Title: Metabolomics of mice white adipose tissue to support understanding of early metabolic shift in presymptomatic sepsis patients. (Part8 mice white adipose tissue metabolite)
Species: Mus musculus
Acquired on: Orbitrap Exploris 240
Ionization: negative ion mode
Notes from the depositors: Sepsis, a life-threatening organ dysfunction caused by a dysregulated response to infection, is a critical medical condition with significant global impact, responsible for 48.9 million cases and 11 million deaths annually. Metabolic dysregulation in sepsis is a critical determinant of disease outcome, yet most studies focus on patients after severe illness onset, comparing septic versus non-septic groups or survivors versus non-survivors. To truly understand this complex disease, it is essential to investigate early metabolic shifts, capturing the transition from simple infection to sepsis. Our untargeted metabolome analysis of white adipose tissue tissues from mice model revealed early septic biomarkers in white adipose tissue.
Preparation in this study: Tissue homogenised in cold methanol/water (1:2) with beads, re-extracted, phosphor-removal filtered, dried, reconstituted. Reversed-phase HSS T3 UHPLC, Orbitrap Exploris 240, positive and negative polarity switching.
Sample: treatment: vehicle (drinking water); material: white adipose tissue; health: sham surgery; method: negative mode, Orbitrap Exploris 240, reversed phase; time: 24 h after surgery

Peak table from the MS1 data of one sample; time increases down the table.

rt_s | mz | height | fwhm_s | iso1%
479 | 349.903 | 4.7e4 | 61 | -
479 | 342.854 | 4.4e4 | 63 | -
479 | 147.939 | 4.3e4 | 38 | -
479 | 441.047 | 3.8e4 | 3 | -
479 | 288.937 | 3.3e4 | 11 | -
479 | 330.899 | 3.3e4 | 56 | -
479 | 302.874 | 3.2e4 | 8 | -
479 | 158.893 | 3.2e4 | 41 | -
479 | 355.849 | 3.1e4 | 7 | -
479 | 284.878 | 3.0e4 | 4 | -
479 | 488.808 | 2.8e4 | 42 | -
479 | 153.900 | 1.2e5 | 61 | -
479 | 477.778 | 3.8e4 | 16 | -
479 | 348.839 | 3.3e4 | 16 | -
479 | 187.873 | 3.3e4 | 13 | -
479 | 305.870 | 3.0e4 | 5 | -
479 | 228.897 | 2.9e4 | 7 | -
479 | 860.677 | 2.8e4 | 22 | -
479 | 141.868 | 2.7e4 | 3 | -
480 | 435.206 | 9.5e4 | 3 | -
480 | 223.901 | 8.2e4 | 3 | -
480 | 207.968 | 5.1e4 | 22 | -
480 | 802.561 | 3.3e4 | 24 | -
480 | 557.812 | 3.3e4 | 11 | -
481 | 601.762 | 7.5e4 | 76 | -
481 | 406.847 | 6.4e4 | 37 | -
481 | 260.917 | 4.8e4 | 28 | -
481 | 678.797 | 4.0e4 | 36 | -
481 | 309.173 | 3.8e4 | 19 | -
481 | 174.865 | 3.0e4 | 8 | -
481 | 290.890 | 2.8e4 | 18 | -
481 | 462.805 | 9.5e4 | 103 | -
481 | 195.139 | 9.1e4 | 3 | -
481 | 660.824 | 5.7e4 | 9 | -
481 | 416.077 | 4.7e4 | 3 | -
481 | 178.904 | 4.4e4 | 75 | -
481 | 224.909 | 3.9e4 | 22 | -
481 | 766.696 | 3.7e4 | 5 | -
481 | 617.767 | 3.3e4 | 25 | -
482 | 473.996 | 6.4e4 | 7 | -
